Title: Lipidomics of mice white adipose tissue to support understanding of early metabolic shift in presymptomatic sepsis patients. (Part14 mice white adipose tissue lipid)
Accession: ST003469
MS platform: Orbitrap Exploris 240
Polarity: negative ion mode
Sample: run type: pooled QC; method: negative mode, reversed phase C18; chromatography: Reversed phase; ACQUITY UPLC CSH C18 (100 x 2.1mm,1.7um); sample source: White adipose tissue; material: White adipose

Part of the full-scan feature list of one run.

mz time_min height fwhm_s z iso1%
1070.206 12.62 4.1e5 16 - -
935.111 12.62 3.8e5 11 - -
963.269 12.63 8.2e5 11 1 91
1131.132 12.63 7.0e5 12 1 87
1085.129 12.63 5.1e5 16 - -
1061.141 12.63 4.2e5 12 - -
1106.137 12.63 4.2e5 13 1 73
1104.140 12.63 3.8e5 13 - -
1090.156 12.63 3.6e5 13 1 59
1007.235 12.65 5.0e5 14 - -
1060.157 12.65 3.7e5 16 - -
1054.155 12.66 3.7e6 16 1 88
1064.187 12.66 1.9e6 14 1 90
855.659 12.66 8.9e5 14 1 60
726.544 12.66 6.6e5 14 - -
936.111 12.66 3.5e5 11 1 92
1139.153 12.68 6.4e5 12 - -
1008.236 12.68 4.5e5 14 - -
1143.141 12.68 3.4e5 14 - -
1040.229 12.69 5.4e5 14 1 39
962.564 12.71 3.4e5 15 1 57
900.594 12.72 5.7e5 15 1 56
829.643 12.74 3.5e5 12 - -
1053.168 12.75 5.0e5 12 - -
1072.095 12.78 4.3e5 9 1 74
1052.170 12.78 4.3e5 12 - -
1060.068 12.78 3.8e5 7 1 94
1070.093 12.79 3.4e5 9 1 87
1062.066 12.80 5.2e5 8 1 70
1097.052 12.83 5.4e5 10 1 29
1024.178 12.84 3.4e5 12 - -
1090.060 12.85 3.4e6 12 1 98
1085.169 12.85 7.9e5 9 - -
1084.167 12.89 1.7e6 12 - -
754.338 12.96 4.7e5 9 1 34
795.573 12.96 4.5e5 11 - -
231.931 12.97 4.0e5 3 - -
1125.172 12.97 3.9e5 11 1 97
352.853 12.97 3.7e5 4 - -
1311.072 12.97 3.4e5 14 - -
794.570 12.99 8.7e5 14 - -
219.845 13.00 4.7e5 21 - -
1312.071 13.00 4.0e5 15 - -
1117.139 13.03 4.0e5 20 1 90
1313.070 13.04 3.4e5 12 1 68
1057.224 13.05 8.8e5 12 1 95
610.541 13.05 5.3e5 7 1 49
1110.118 13.08 2.5e6 7 1 89
1160.053 13.08 1.1e6 6 1 105
1055.093 13.08 7.0e5 5 1 70
1138.065 13.08 5.4e5 12 1 88
1172.082 13.08 4.4e5 7 1 71
1127.172 13.08 4.1e5 15 1 85
1152.022 13.09 1.3e6 5 1 94
1150.024 13.09 9.6e5 5 1 88
1037.194 13.09 7.1e5 6 1 82
1091.152 13.09 5.5e5 6 1 68
1116.138 13.09 5.2e5 21 - -
921.150 13.09 5.2e5 7 1 77
1242.075 13.09 4.0e5 5 1 95
1136.067 13.09 3.8e5 10 1 103
971.190 13.10 2.7e6 7 - -
1089.147 13.10 1.1e6 5 - -
1252.106 13.10 5.9e5 5 1 57
1170.082 13.10 4.1e5 6 - -
1250.104 13.10 3.4e5 7 1 115
1063.137 13.11 3.0e6 5 1 62
1061.139 13.11 2.3e6 5 1 104
1162.052 13.11 1.6e6 5 1 66
1171.084 13.11 5.4e5 6 - -
1139.153 13.12 3.7e6 6 1 106
1151.188 13.12 7.6e5 5 1 101
311.169 13.12 5.3e5 14 - -
1229.203 13.14 1.4e6 4 1 106
235.926 13.14 6.2e5 4 - -
752.340 13.14 6.0e5 3 - -
1131.260 13.14 5.9e5 4 1 55
249.978 13.14 5.8e5 6 - -
754.338 13.14 5.3e5 3 - -
1192.097 13.15 1.2e6 3 - -
1289.171 13.15 7.5e5 4 - -
1233.195 13.15 7.3e5 5 - -
1181.189 13.15 7.2e5 6 - -
681.511 13.15 7.1e5 5 - -
1122.207 13.15 5.9e5 3 - -
1351.136 13.15 5.2e5 3 - -
953.233 13.15 5.0e5 5 1 48
762.370 13.15 4.5e5 3 - -
339.199 13.15 4.3e5 8 - -
508.876 13.15 3.5e5 5 - -
1235.144 13.16 2.9e6 5 - -
684.172 13.16 1.0e6 3 1 64
1194.092 13.16 9.2e5 3 1 52
1291.170 13.16 8.8e5 4 - -
1149.091 13.16 8.6e5 10 1 73
1293.166 13.16 6.8e5 10 1 82
325.184 13.16 5.8e5 14 - -
801.126 13.16 5.6e5 3 - -
1026.242 13.16 5.4e5 3 - -
1226.176 13.16 5.3e5 5 - -
